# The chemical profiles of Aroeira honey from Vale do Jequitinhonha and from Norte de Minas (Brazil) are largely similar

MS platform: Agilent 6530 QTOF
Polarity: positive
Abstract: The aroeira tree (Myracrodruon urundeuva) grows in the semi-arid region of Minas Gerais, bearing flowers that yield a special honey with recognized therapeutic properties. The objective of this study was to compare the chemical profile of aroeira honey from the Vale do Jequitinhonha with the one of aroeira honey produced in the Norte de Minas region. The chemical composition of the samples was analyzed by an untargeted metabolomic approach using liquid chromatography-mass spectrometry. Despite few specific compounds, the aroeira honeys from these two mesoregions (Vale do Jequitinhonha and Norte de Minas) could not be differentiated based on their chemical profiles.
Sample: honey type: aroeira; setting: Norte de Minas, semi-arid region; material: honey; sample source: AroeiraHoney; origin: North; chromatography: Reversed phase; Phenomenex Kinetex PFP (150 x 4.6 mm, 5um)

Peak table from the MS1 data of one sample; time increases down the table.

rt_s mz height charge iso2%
154 497.149 1.3e3 - -
154 1343.412 1.2e3 2 -
154 179.070 1.2e3 - -
154 1018.294 1.2e3 - -
154 525.663 1.2e3 - -
155 349.077 3.5e3 - -
155 460.157 3.5e3 - -
155 606.189 3.1e3 2 -
155 622.168 3.0e3 2 -
155 848.254 2.9e3 2 -
155 158.997 2.7e3 - -
155 420.163 2.1e3 - -
155 210.076 2.0e3 - -
155 1027.300 1.6e3 2 -
155 856.238 1.6e3 2 -
155 414.155 1.4e3 - -
155 775.212 1.3e3 - -
155 558.088 1.1e3 - -
155 923.008 9.7e2 - -
155 687.212 3.4e3 - -
155 703.698 2.9e3 2 -
155 331.060 1.9e3 - -
155 316.116 1.8e3 - -
155 867.244 1.7e3 - -
155 687.723 1.7e3 - -
155 946.776 1.6e3 1 -
155 1191.367 1.6e3 - -
155 930.806 1.5e3 - -
155 1352.421 1.1e3 2 -
155 277.051 1.1e3 - -
155 440.180 1.1e3 - -
155 1182.869 1.0e3 - -
156 356.147 3.7e3 - -
156 1019.813 2.8e3 - -
156 148.098 2.7e3 - -
156 1271.394 1.9e3 - -
156 1182.372 1.8e3 - -
156 720.139 1.7e3 - -
156 1344.421 1.4e3 - -
156 778.738 1.2e3 - -
